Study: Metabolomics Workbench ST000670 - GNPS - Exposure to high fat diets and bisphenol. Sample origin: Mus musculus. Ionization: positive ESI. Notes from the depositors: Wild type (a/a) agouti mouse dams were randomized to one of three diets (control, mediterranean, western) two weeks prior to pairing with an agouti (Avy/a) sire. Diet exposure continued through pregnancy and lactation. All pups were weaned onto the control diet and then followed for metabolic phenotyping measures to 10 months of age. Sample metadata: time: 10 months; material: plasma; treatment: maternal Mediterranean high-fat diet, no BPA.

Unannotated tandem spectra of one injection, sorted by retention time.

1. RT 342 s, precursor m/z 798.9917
peak_mz = 788.5977, 788.5577, 788.5253, 780.5632, 752.5174, 730.5345, 693.4474, 569.4498, 184.0727
I = 22, 10, 6, 3, 43, 100, 8, 6, 24

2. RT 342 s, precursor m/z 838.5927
peak_mz = 838.5981, 822.5545, 822.4799, 780.5511, 184.0728
I = 38, 14, 56, 100, 16

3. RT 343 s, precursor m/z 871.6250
peak_mz = 854.5654, 184.0736, 88.1131
I = 100, 52, 3

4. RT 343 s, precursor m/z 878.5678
peak_mz = 871.6887, 871.6125, 861.5432, 860.6550, 860.6017, 854.5629, 819.4847, 818.4797, 784.5876, 783.5752, 698.5512, 695.5106, 695.4897, 694.4861, 693.4713, 611.5394, 601.5205, 597.4891, 184.0725
I = 16, 49, 2, 3, 6, 100, 19, 3, 3, 2, 3, 2, 14, 6, 3, 2, 16, 2, 18

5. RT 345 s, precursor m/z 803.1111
peak_mz = 786.5286, 785.5247, 744.4623, 743.4584, 620.4700, 619.4673, 221.1796, 220.1771, 219.1738, 203.1419
I = 15, 7, 6, 3, 5, 3, 9, 61, 100, 2

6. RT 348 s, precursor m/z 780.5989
peak_mz = 778.0535, 494.3232, 184.9603, 184.0730, 124.9996
I = 11, 3, 4, 100, 4

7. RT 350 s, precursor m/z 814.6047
peak_mz = 814.5996, 781.5534, 780.5488, 758.5561, 756.5507, 184.0723
I = 27, 5, 5, 10, 100, 22

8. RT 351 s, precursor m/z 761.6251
peak_mz = 703.5729, 620.4747, 186.0758, 185.0753, 184.0723
I = 100, 2, 3, 4, 56

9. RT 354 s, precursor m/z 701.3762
peak_mz = 627.5324, 341.3053, 184.0728
I = 100, 13, 15

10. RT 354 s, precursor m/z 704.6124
peak_mz = 702.3207, 686.5657, 185.0756, 184.9602, 184.0731, 124.9996
I = 5, 7, 29, 3, 100, 4

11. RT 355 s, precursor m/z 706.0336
peak_mz = 186.0777, 185.0759, 184.0733, 124.9996
I = 12, 29, 100, 3

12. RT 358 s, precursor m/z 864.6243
peak_mz = 864.6167, 809.5764, 806.5667, 604.5347, 184.0723
I = 20, 9, 100, 2, 13

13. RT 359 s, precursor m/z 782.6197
peak_mz = 780.0631, 768.5491, 599.4995, 520.3379, 502.3273, 185.1669, 185.0656, 184.9590, 184.8633, 184.8508, 184.0728, 124.9998, 86.0974
I = 21, 2, 3, 8, 5, 6, 7, 8, 5, 3, 100, 8, 3

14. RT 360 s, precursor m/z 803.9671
peak_mz = 801.9766, 784.5729, 783.5707, 782.5663, 745.5546, 745.4753, 621.4837, 599.5008, 186.0767, 185.0760, 184.0728, 146.9809, 124.9994
I = 2, 100, 55, 42, 8, 47, 38, 7, 6, 17, 95, 4, 2

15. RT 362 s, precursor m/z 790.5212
peak_mz = 782.5667, 780.5507, 779.5402, 757.5551, 756.5521, 731.4587, 649.5083, 607.4675, 596.4711, 404.3874, 369.3517, 184.0729
I = 6, 100, 6, 2, 3, 10, 10, 11, 2, 16, 48, 39

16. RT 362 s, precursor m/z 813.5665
peak_mz = 813.5563, 806.5667, 804.5397, 790.5462, 782.5711, 780.5476, 754.5017, 731.4619, 649.5069, 630.5105, 628.5355, 627.5338, 623.5002, 607.4688, 599.5019, 526.3277, 502.3286, 476.3123, 404.3876, 369.3508, 341.3041, 184.0721
I = 100, 2, 3, 83, 4, 3, 2, 7, 5, 3, 36, 14, 2, 6, 3, 5, 18, 2, 2, 13, 2, 11

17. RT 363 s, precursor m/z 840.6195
peak_mz = 840.6146, 818.5688, 782.5687, 184.0730
I = 27, 10, 100, 14

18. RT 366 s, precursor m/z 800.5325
peak_mz = 798.0203, 788.0570, 787.5568, 787.0536, 782.5899, 550.3298, 521.3441, 520.3391, 502.3273, 500.3136, 478.3260, 185.0760, 184.0729
I = 5, 23, 95, 7, 11, 5, 9, 21, 6, 5, 11, 5, 100

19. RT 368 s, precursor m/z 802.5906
peak_mz = 802.5920, 794.5659, 782.5678, 219.1728, 184.0723
I = 85, 100, 4, 4, 34

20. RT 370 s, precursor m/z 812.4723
peak_mz = 806.5655, 629.5118, 627.5347, 623.5041, 550.3298, 496.3391, 478.3277, 185.0707, 184.0727, 124.9990
I = 100, 2, 3, 4, 4, 6, 3, 3, 93, 6

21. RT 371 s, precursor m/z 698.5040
peak_mz = 698.4968, 681.4686, 561.3749, 557.4924, 547.4026, 413.3279, 119.0855
I = 43, 100, 3, 3, 5, 3, 26

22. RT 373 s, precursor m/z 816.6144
peak_mz = 814.5916, 814.5516, 814.0410, 810.5800, 809.5810, 808.5695, 807.5653, 806.5680, 784.5710, 783.5672, 782.5659, 758.5662, 673.5180, 623.4941, 185.0756, 184.0725
I = 4, 5, 5, 10, 9, 15, 13, 12, 11, 88, 100, 37, 4, 2, 5, 88

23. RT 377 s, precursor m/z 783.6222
peak_mz = 781.0641, 497.3439, 185.0762, 184.9611, 184.8518, 184.0737, 125.0004, 86.0979
I = 14, 2, 31, 5, 2, 100, 6, 3

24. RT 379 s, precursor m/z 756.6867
peak_mz = 720.5986, 720.5504, 615.5383, 185.0801, 184.0728, 124.9969
I = 14, 70, 3, 3, 100, 2

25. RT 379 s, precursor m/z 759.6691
peak_mz = 757.1381, 576.5007, 497.3411, 496.3378, 185.0747, 184.9592, 184.8633, 184.8512, 184.0728, 125.0000, 86.0978
I = 22, 2, 4, 3, 34, 8, 5, 3, 100, 9, 4

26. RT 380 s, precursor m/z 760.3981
peak_mz = 758.1364, 186.0774, 185.0758, 184.0730, 124.9995
I = 8, 17, 39, 100, 4

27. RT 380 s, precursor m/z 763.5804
peak_mz = 763.5836, 761.5759, 187.0795, 186.0775, 185.0763, 184.0732
I = 35, 100, 3, 16, 19, 45

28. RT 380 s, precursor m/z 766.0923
peak_mz = 764.5230, 763.5846, 761.5748, 758.5630, 625.5067, 624.5062, 623.5008, 581.5380, 580.5372, 579.5326, 184.0723
I = 64, 7, 8, 6, 27, 23, 100, 10, 18, 60, 4

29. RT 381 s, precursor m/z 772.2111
peak_mz = 766.5329, 765.5569, 765.5236, 764.5203, 763.5753, 760.5685, 759.5679, 758.5638, 733.5605, 625.5073, 624.5064, 623.5033, 583.5444, 582.5410, 581.5345, 580.5740, 580.5361, 579.5322, 385.2705, 198.0892, 185.0737, 184.0741
I = 96, 4, 22, 36, 7, 8, 9, 33, 5, 100, 81, 52, 13, 14, 38, 3, 52, 31, 7, 4, 4, 25

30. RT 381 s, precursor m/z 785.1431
peak_mz = 783.0698, 186.0772, 185.0759, 184.0732, 124.9997
I = 4, 2, 17, 100, 4
